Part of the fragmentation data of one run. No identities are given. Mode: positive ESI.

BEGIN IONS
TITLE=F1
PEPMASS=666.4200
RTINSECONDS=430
89.0596 8
133.0854 15
144.0768 5
149.0587 4
166.0900 3
177.1139 8
184.0736 3
188.1045 4
221.1400 2
333.1865 4
337.1084 4
337.1771 2
345.2404 3
355.1933 9
357.2303 3
365.1353 16
366.1404 6
608.3625 3
663.4663 29
663.9113 8
664.4684 14
666.4180 100
END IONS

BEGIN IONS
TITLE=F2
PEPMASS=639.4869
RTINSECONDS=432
321.2096 6
337.1047 14
338.1079 3
339.2207 57
340.2230 11
341.2117 3
357.2313 100
358.2352 19
375.2423 60
376.2450 12
639.4862 29
END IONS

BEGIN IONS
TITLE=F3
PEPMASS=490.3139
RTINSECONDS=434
85.1017 3
89.0589 11
90.0636 3
133.0870 9
144.0777 5
177.1092 7
221.1390 3
251.0778 4
289.1634 5
333.1848 4
339.2181 5
419.2272 3
487.3038 25
487.3605 85
487.8073 19
488.3080 9
488.3643 44
490.3129 100
END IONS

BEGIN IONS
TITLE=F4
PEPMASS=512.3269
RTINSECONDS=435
89.0594 13
133.0853 17
134.0886 3
149.0590 6
177.1129 10
285.0652 3
289.1666 4
327.1993 3
333.1940 5
357.2287 3
377.2128 6
421.2404 3
489.2246 3
509.3191 19
509.8216 13
510.3180 7
512.3253 100
END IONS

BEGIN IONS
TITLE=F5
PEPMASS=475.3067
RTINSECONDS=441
89.0617 4
133.0852 6
144.0767 5
177.1106 3
197.0096 3
251.0817 4
285.0613 3
407.0547 3
435.0827 3
472.2983 18
472.7974 16
473.3465 100
475.3064 65
END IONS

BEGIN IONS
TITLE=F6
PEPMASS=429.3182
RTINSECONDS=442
85.0292 3
105.0323 1
121.0978 1
144.0986 1
149.0600 1
160.9895 1
161.0627 1
179.0004 1
197.0143 1
215.0228 2
267.0533 1
339.2241 2
355.1887 1
357.2274 1
367.2884 1
406.2560 2
426.3571 2
427.3619 1
429.3185 100
END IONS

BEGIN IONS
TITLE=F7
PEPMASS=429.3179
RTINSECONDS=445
85.0291 2
89.0605 2
105.0328 2
144.1011 1
149.0622 1
197.0112 2
233.0692 1
251.0795 2
277.0967 2
285.0621 1
407.0467 1
426.3556 2
429.3188 100
END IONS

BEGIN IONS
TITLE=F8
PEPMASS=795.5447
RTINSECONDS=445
89.0586 1
133.0840 1
134.0899 1
177.1130 1
184.0733 2
337.1027 1
795.5446 100
END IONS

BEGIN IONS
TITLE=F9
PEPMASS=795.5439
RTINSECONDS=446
89.0601 1
133.0848 1
184.0719 1
337.1012 1
792.5968 1
795.5450 100
END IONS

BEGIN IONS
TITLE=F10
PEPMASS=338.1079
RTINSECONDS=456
131.0028 12
149.0087 15
249.1155 17
251.0797 13
321.1196 13
338.1070 100
END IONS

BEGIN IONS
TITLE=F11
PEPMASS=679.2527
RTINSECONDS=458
337.1039 56
338.1099 13
365.1350 100
366.1388 24
367.1433 4
677.4758 18
END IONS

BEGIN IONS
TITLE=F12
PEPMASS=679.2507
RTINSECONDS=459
337.1048 52
338.1089 12
365.1357 100
366.1392 24
677.4749 21
END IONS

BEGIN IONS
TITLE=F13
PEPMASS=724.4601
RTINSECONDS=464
89.0603 14
133.0860 10
134.0875 3
144.0771 3
166.0886 5
177.1116 8
210.1138 3
289.1648 4
337.1082 3
377.2142 3
721.5064 32
721.9481 3
722.5045 17
724.4598 100
END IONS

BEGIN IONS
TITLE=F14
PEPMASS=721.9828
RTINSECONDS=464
89.0608 57
133.0860 100
144.0770 44
166.0899 23
177.1126 46
289.1643 21
333.1933 19
337.1046 30
719.4766 22
721.9794 19
END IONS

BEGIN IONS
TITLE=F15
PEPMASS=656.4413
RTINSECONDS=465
89.0599 51
102.0673 14
117.0879 9
133.0856 100
134.0880 8
144.0771 38
166.0879 22
177.1101 65
188.1015 12
221.1372 28
232.1274 9
289.1632 15
333.1890 12
337.1049 74
338.1068 84
339.1099 79
340.1122 13
365.1352 8
377.2209 20
391.0800 10
END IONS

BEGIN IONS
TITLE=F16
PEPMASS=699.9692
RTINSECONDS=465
89.0576 30
133.0868 93
166.0891 64
177.1144 100
188.1067 30
221.1363 30
232.1276 26
289.1611 40
337.1103 58
355.2780 38
377.2201 28
407.0570 81
END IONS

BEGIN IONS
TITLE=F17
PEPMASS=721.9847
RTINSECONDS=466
144.0778 96
658.4234 100
659.4163 81
END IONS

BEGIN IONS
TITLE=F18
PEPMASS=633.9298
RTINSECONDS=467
89.0587 72
117.0907 13
124.0817 11
133.0850 100
144.0773 58
166.0895 24
177.1132 49
188.1067 11
221.1382 9
289.1603 15
333.1902 11
337.1030 13
375.2025 19
377.2152 16
421.2343 9
613.3412 13
631.2512 11
631.4283 11
END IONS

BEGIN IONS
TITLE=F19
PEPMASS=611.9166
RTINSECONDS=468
89.0593 41
102.0671 16
124.0818 16
133.0856 100
144.0761 36
166.0927 14
177.1124 54
188.1042 21
197.2252 10
210.1186 8
221.1398 20
285.2808 12
289.1629 14
333.1898 17
337.1047 14
377.2096 15
413.2829 12
609.3381 56
610.3480 30
END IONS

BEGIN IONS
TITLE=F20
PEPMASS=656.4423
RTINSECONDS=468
89.0596 18
133.0855 42
144.0771 15
166.0853 10
177.1113 22
337.1053 74
338.1070 100
339.1096 59
340.1101 15
365.1360 16
366.1413 10
END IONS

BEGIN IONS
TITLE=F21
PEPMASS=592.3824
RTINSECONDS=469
89.0603 4
133.0862 6
144.0772 4
166.0906 2
177.1115 4
221.1398 1
333.1930 2
337.1023 2
365.1353 1
375.2045 1
377.2194 2
419.2249 1
421.2402 1
569.3262 1
589.3770 6
589.4268 19
589.8730 5
590.3720 2
590.4313 7
592.3808 100
END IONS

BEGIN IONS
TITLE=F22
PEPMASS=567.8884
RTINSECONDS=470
80.0562 21
89.0595 100
133.0847 98
144.0783 56
166.0900 33
175.0948 17
177.1107 95
188.1044 25
221.1388 22
289.1675 19
337.1047 20
377.2128 35
399.0847 17
417.0866 19
END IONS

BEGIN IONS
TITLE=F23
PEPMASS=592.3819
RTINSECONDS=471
89.0599 7
133.0854 6
144.0762 4
166.0896 3
177.1130 5
333.1866 3
337.1019 5
377.2151 3
589.4297 69
589.8740 4
590.3716 3
590.4298 34
592.3809 100
END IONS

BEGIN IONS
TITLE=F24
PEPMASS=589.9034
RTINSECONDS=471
71.0850 36
89.0579 96
102.0663 58
133.0845 100
144.0762 56
166.0886 45
177.1106 94
188.1015 44
333.1878 45
337.1059 78
377.2070 54
END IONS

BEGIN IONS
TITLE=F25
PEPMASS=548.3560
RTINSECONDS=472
89.0600 5
133.0857 8
144.0765 3
166.0899 2
177.1111 4
333.1882 2
337.1064 13
338.1063 4
545.4033 55
545.8444 4
546.3424 3
546.4048 22
546.4837 3
548.3557 100
END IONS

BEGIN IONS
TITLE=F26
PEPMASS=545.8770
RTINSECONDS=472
89.0603 33
133.0847 45
144.0760 23
166.0907 24
177.1093 43
233.0785 43
333.1906 26
337.1061 100
338.1104 36
377.2080 24
END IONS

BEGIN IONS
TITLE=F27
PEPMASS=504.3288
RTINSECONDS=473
89.0571 5
133.0845 9
333.1871 4
501.3759 100
501.8294 4
502.3795 49
504.3305 96
END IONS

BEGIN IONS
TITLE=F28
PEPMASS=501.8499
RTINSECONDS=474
89.0590 63
133.0847 100
144.0756 33
177.1127 53
333.1826 36
337.1037 33
377.2130 32
END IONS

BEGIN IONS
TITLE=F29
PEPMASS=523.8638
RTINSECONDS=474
87.0438 45
89.0592 40
133.0859 100
144.0770 61
166.0874 61
337.1053 59
341.3065 64
377.2067 34
END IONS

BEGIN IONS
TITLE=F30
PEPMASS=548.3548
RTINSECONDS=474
233.0794 6
337.1041 34
338.1107 9
545.3080 4
545.4039 100
546.4033 46
546.4880 5
548.3555 37
END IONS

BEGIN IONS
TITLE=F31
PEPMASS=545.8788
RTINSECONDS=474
337.1050 100
338.1149 21
END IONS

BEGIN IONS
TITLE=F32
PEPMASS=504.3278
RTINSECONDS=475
105.0339 6
337.1110 5
501.2630 4
501.3248 12
501.3767 100
501.8200 4
502.3211 6
502.3799 43
504.3278 52
END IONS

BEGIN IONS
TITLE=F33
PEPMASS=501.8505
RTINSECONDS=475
133.0833 100
END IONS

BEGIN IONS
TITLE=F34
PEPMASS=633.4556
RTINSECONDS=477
337.1012 5
633.4538 100
END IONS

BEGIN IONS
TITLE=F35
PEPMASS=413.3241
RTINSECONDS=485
105.0340 4
149.0567 4
319.1947 6
322.3513 4
337.2072 12
338.2066 5
413.3233 100
END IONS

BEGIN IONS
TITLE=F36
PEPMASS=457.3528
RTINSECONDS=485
149.0571 12
337.1039 5
338.2062 5
421.3466 18
422.3460 6
439.3595 4
455.3506 31
457.3507 100
END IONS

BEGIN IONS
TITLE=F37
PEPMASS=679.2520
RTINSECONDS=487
337.1049 58
338.1082 11
365.1359 100
366.1388 22
367.1416 5
END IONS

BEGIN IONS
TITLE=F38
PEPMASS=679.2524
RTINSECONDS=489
337.1038 47
338.1064 10
365.1357 100
366.1390 22
367.1417 3
END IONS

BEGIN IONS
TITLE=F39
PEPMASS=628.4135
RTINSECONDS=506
89.0586 6
177.1102 5
285.0249 5
337.1039 8
625.0349 5
628.4090 100
END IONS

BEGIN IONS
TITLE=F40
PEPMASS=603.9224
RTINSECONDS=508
133.0846 67
149.0561 41
166.0872 52
261.1087 49
337.1042 100
365.1388 69
END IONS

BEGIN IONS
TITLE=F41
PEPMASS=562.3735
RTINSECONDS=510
133.0850 7
337.1055 11
559.1293 7
559.4218 13
560.4183 6
562.3701 100
END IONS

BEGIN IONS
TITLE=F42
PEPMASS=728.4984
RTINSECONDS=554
184.0719 7
233.1696 5
337.1066 13
365.1320 9
447.2935 6
563.3754 7
621.4172 4
725.8329 5
728.4970 100
END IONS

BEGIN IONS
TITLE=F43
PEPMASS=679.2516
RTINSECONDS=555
337.1045 53
338.1079 9
365.1358 100
366.1406 20
END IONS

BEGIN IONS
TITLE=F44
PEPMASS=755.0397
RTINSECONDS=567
117.0907 9
184.0733 100
186.1222 5
233.1788 9
331.2139 7
337.1053 9
338.1187 4
361.2798 6
363.2830 6
389.2511 10
447.2965 8
563.3727 10
613.5461 6
679.4636 4
END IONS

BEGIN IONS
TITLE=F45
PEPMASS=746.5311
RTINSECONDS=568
115.0749 9
117.0900 13
157.1001 5
175.1325 7
184.0733 100
185.0787 5
233.1748 7
308.2978 4
313.2015 4
337.1087 8
389.2512 5
447.2939 9
505.3393 8
563.3742 5
564.3731 3
575.5082 3
605.5490 28
606.5547 10
621.4203 8
622.4272 3
744.5978 6
END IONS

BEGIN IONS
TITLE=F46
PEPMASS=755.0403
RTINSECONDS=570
117.0910 7
175.1307 9
184.0727 100
186.1283 7
233.1726 6
307.2989 6
337.1010 13
361.2806 11
363.2908 7
389.2603 7
445.2289 6
447.2991 5
505.3332 9
563.3799 7
END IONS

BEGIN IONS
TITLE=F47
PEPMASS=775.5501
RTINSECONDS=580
87.0435 3
99.0813 3
115.0744 6
117.0911 13
175.1314 8
184.0732 100
185.0754 5
233.1728 4
331.2118 3
337.0996 3
371.2343 4
389.2534 7
447.2934 13
448.2947 4
505.3344 8
506.3400 4
563.3777 8
601.5219 5
621.4197 7
622.4120 3
679.4567 5
737.5048 3
END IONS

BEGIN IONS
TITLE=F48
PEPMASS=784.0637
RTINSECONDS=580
99.0803 5
108.0844 3
115.0750 3
117.0916 6
146.9799 4
157.1037 3
157.1220 3
175.1314 5
184.0724 100
185.0760 6
186.1224 4
233.1754 6
337.1065 12
361.2697 5
365.1356 4
389.2481 6
447.2922 8
505.3378 8
563.3820 5
621.4156 5
679.4603 5
782.5633 5
END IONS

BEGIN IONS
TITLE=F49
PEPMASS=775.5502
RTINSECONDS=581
87.0438 5
99.0813 5
115.0754 6
117.0903 6
157.1203 5
175.1333 10
184.0730 100
185.0739 6
186.1263 4
215.1446 4
233.1751 6
331.2110 4
337.1060 7
371.2458 6
389.2548 6
447.2950 12
505.3285 8
563.3762 6
621.4196 8
679.4598 7
680.4636 4
737.5041 5
END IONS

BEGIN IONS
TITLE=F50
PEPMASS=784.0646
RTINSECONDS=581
117.0914 10
125.0046 4
157.1045 5
175.1354 5
184.0723 100
186.1212 6
233.1741 5
337.1053 6
361.2749 5
362.2750 4
365.1328 4
389.2514 7
447.2932 9
503.3130 3
563.3776 8
577.5180 4
621.4156 5
679.4489 4
END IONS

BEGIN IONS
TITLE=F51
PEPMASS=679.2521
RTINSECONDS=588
337.1044 41
338.1082 8
365.1356 100
366.1395 22
367.1394 3
END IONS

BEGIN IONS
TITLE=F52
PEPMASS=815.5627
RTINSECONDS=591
99.0792 4
115.0761 2
117.0900 7
157.1182 4
175.1320 4
184.0718 38
215.1460 3
233.1738 4
337.1046 8
338.1040 3
389.2541 6
390.2547 3
447.2928 6
505.3378 6
563.3773 6
621.4148 5
679.4670 5
737.5029 5
795.5480 5
812.6221 3
813.6267 4
815.5625 100
END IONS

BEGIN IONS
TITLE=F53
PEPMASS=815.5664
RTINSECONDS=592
87.0451 2
117.0907 3
124.9990 2
175.1321 6
184.0730 37
185.0776 2
186.1244 6
233.1707 3
244.1656 2
331.2128 2
337.1058 5
389.2490 6
390.2537 2
447.2912 7
448.3032 2
505.3350 6
563.3784 5
621.4150 5
679.4615 4
737.5032 2
813.6171 2
815.5637 100
END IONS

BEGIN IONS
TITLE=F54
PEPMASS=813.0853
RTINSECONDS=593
115.0760 5
117.0902 16
157.1033 12
175.1336 12
184.0722 100
185.0769 7
186.1221 6
233.1756 6
313.1978 6
331.2083 6
337.1051 14
389.2534 6
447.2953 21
448.2986 6
505.3360 16
506.3415 5
563.3753 12
564.3740 6
621.4191 18
679.4595 12
737.4990 11
795.5463 6
END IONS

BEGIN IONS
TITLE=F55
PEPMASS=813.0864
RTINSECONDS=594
81.0307 4
117.0905 21
157.1038 4
157.1256 10
175.1324 8
184.0734 100
185.0750 5
186.1220 5
233.1749 5
244.1701 4
337.1068 9
365.1381 6
389.2558 12
447.2951 11
448.2951 4
505.3356 12
563.3813 11
621.4253 9
679.4607 10
680.4634 5
737.5112 6
795.5505 7
END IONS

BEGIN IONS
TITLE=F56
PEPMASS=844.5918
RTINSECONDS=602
99.0803 4
117.0902 8
157.1212 4
175.1317 4
186.1234 8
273.1888 5
331.2139 4
337.1057 5
389.2533 5
447.2945 7
505.3387 8
506.3416 4
563.3717 6
621.4109 6
679.4600 4
737.5129 8
795.5443 6
841.5825 6
841.9169 8
842.2524 7
842.5883 4
844.5858 100
END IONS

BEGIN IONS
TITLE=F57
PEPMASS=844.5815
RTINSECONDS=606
99.0797 4
117.0905 7
157.1053 4
157.1207 4
175.1315 4
186.1233 5
215.1463 3
331.2119 3
337.0996 6
389.2502 5
447.2931 10
505.3369 9
563.3747 5
621.4144 7
622.4214 3
679.4622 7
737.5037 7
795.5563 5
841.9200 4
842.2545 4
842.5854 3
844.5862 100
END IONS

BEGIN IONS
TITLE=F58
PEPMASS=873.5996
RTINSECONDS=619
99.0799 4
117.0909 8
157.1008 3
175.1329 9
186.1245 3
233.1743 4
244.1632 5
273.1912 3
331.2106 3
389.2495 7
445.2776 2
447.2947 9
448.2950 4
505.3306 6
563.3751 8
564.3740 5
621.4177 8
679.4569 11
737.5006 6
795.5424 5
796.5534 4
873.6061 100
END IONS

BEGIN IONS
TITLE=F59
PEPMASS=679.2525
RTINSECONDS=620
337.1041 46
338.1072 7
365.1358 100
366.1378 24
END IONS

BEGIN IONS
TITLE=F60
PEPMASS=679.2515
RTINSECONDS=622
337.1046 47
338.1080 10
365.1361 100
366.1404 22
END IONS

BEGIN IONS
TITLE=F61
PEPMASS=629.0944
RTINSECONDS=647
117.0908 6
157.1009 5
175.1323 7
186.1279 5
203.0874 5
233.1094 7
249.0648 8
262.1339 5
307.1082 5
319.1864 5
322.7099 5
331.1784 5
365.1505 5
380.2488 7
389.2472 6
447.2969 11
467.3138 6
563.3701 8
621.4200 11
629.0973 100
END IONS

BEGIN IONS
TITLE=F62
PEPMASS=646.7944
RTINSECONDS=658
117.0910 8
174.0733 5
337.1051 100
380.2478 5
389.2523 6
409.2783 13
409.7650 5
438.2950 8
447.2911 8
496.3351 5
496.8333 5
505.3354 17
563.3799 10
564.3854 5
597.3166 6
621.4268 10
622.4213 6
END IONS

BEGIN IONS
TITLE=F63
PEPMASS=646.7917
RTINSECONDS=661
117.0888 9
186.1245 8
233.1078 6
233.1736 10
244.1648 5
313.2029 6
337.1050 100
371.2415 8
380.2454 13
389.2550 17
409.2632 12
410.2789 6
438.2852 8
438.7943 7
447.2916 18
467.3112 17
496.3298 8
496.8327 8
505.3412 11
525.3455 6
563.3749 14
621.4094 11
END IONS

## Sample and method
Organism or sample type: Homo sapiens
Acquired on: maXis
Preparation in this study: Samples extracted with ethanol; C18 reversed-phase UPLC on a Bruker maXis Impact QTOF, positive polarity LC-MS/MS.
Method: C18 RP-UPLC maXis Impact positive mode
Material: feces
Clinical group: healthy late preterm infant
